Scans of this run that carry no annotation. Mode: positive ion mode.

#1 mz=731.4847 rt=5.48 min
46.0649 125
267.1387 78
269.1497 38
284.1639 54
312.1595 69
325.2371 63
344.1866 999
344.2541 32
345.1871 43
669.3956 36
731.4859 215

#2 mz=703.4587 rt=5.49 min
225.1263 30
312.1578 31
325.2396 99
344.1856 999
345.1882 33
355.0702 47
371.1021 33
429.0879 41
686.4267 165

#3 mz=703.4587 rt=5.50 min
223.0629 31
239.1431 35
270.1491 44
281.0502 37
284.1646 52
299.1631 40
312.1578 112
325.2369 99
344.1857 999
355.0682 51
371.1039 34
615.3846 137

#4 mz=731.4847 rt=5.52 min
239.1432 42
284.1648 35
299.1655 54
312.1594 116
325.2352 40
344.1857 999
731.4845 186

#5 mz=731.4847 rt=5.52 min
46.0649 211
47.0677 46
72.0876 46
97.1014 46
157.1025 52
167.1421 49
197.1320 239
225.1274 297
231.1013 143
239.1429 999
241.1590 221
267.1389 288
269.1540 111
270.1487 141
284.1650 432
295.1318 63
299.1630 294
312.1593 582
316.1895 61
325.2380 197
327.1562 89
344.1857 354

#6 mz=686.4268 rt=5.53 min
67.0528 102
86.1031 97
95.0480 134
183.1040 92
197.1331 224
211.1473 147
216.1111 137
225.1268 258
231.1032 190
237.1274 131
239.1426 999
240.1398 144
241.1606 319
242.1555 88
251.1405 122
267.1370 629
269.2115 123
270.1483 132
284.1642 483
299.1656 180
325.2359 256
344.1890 89

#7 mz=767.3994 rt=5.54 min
295.1658 67
325.2362 71
339.1568 141
355.1858 38
399.1775 999
399.2818 30
400.1799 50
443.1681 31
663.3863 36
723.4066 191

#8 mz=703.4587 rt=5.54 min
175.1103 43
184.0738 69
209.1148 48
239.1430 58
284.1674 47
299.1646 42
312.1584 180
325.2378 125
344.1862 999
345.1891 52
355.0712 103
371.0991 60
389.1959 51
407.2372 46
463.2664 46
487.2599 45
574.3837 63
575.3538 118
575.4987 57
597.3756 55
615.3875 149
685.4621 70

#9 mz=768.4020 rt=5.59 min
55.0544 47
95.0866 34
124.1206 33
199.1467 39
242.2190 47
296.1686 57
325.1394 47
325.2362 51
326.2428 116
339.1555 204
356.1902 63
399.1440 41
399.1776 999
399.2768 31
400.1803 916
401.1871 66
443.1655 104
444.1683 44
652.4233 53
664.3926 181
724.4105 529
768.4019 59

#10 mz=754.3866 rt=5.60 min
306.2793 6
385.1602 14
386.1604 21
442.1831 8
709.3895 11
710.3963 206
711.4058 8
754.3859 999

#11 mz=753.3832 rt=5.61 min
385.1629 163
709.3926 999
710.3941 67
753.3817 389

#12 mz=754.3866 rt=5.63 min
385.1605 11
386.1648 8
709.3893 14
710.3946 244
711.3952 9
754.3849 999

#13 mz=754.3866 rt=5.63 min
325.2366 56
326.2390 37
341.1715 43
342.1747 39
385.1618 999
386.1651 816
429.1488 37
442.1835 68
710.3940 338
754.3811 31

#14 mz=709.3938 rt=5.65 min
269.2109 41
323.1621 118
325.2366 93
365.2292 231
384.1780 41
385.1629 999
385.2581 32
709.3933 249

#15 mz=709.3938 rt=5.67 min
134.9828 41
323.1605 76
325.2372 67
365.2305 269
385.1630 999
386.1659 43
709.3934 268

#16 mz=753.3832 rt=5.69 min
385.1619 23
493.3922 29
493.4175 11
567.8180 8
709.3911 240
709.6434 8
710.3983 15
711.4885 8
712.3552 11
753.3838 999

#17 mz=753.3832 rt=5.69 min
385.1602 76
709.3912 999
710.4002 49
710.5148 40
753.3797 470

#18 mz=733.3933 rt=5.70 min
553.5002 86
570.5084 255
571.5114 999
689.4019 78
733.3917 419

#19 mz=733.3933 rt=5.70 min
262.2501 32
535.4849 31
552.4990 133
553.5002 422
570.5068 231
571.5132 999
689.4016 303
733.3912 89

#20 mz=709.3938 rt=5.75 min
323.1614 124
325.2388 74
365.2302 254
385.1623 999
386.1652 33
709.3926 282

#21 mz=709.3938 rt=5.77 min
323.1618 128
325.2375 47
365.2305 254
385.1634 999
385.2616 31
386.1663 31
709.3937 265

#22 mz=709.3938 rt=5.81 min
134.9817 43
341.1732 71
365.2306 26
385.1607 73
575.5038 28
597.4846 127
665.4034 842
709.3928 999

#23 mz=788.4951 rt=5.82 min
60.0444 281
101.0719 81
102.0912 592
102.1380 25
103.0923 31
325.2367 96
602.3464 19
788.4926 999

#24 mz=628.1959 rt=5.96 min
73.0466 999
73.0879 33
147.0656 97
149.0451 55
207.0325 355
223.0637 231
265.0201 42
266.9996 815
281.0523 599
282.0518 50
324.9886 38
341.0188 241
355.0711 291

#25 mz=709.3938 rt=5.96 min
186.2197 24
341.1694 23
385.1605 11
585.4236 8
597.4852 25
627.3127 8
644.2676 9
665.4044 175
665.6978 7
666.4045 19
666.5480 9
666.6262 13
666.6571 5
667.3914 6
691.4391 14
709.3940 999

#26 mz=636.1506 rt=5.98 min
88.0835 22
93.0692 182
93.1186 16
112.9479 76
121.0999 89
147.0442 277
147.0803 18
157.1100 15
160.1201 323
160.1776 26
259.9559 48
286.2382 172
286.2547 89
286.3065 28
356.1520 40
413.0911 262
422.8437 60
435.2660 117
626.9196 177
632.0460 57
632.3752 111
636.1486 999

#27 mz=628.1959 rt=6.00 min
73.0469 49
147.0655 50
223.0631 342
266.9991 82
281.0511 186
297.0829 71
341.0174 107
355.0695 999
356.0695 47
371.1012 587
372.0999 62
429.0877 220
445.1202 116

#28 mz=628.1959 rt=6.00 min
41.0376 37
45.0151 37
73.0464 999
147.0648 62
149.0440 84
207.0310 426
223.0638 259
265.0174 41
266.9992 675
281.0508 552
341.0171 156
355.0698 348

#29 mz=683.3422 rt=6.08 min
81.0686 19
140.0329 32
169.0248 8
248.0302 27
307.1672 7
325.2315 20
325.7023 14
336.2659 24
347.2192 9
358.1696 14
359.1115 172
359.1822 9
359.2458 11
360.3729 13
425.8262 6
571.4747 29
572.2523 15
573.2573 24
585.4906 15
611.3908 9
674.7902 10
683.3387 999

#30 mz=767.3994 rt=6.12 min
69.0424 20
87.9108 14
186.2183 60
266.1660 7
304.8493 7
321.1464 23
325.2342 28
443.1667 143
443.2148 12
531.7261 14
546.3417 45
595.9990 15
596.0249 6
723.4490 9
749.4211 10
762.4716 7
763.0512 6
763.7482 15
767.3973 999

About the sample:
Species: Thapsia garganica
Preparation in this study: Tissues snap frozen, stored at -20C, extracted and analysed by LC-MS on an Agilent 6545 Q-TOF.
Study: Thapsia Chemical Defense
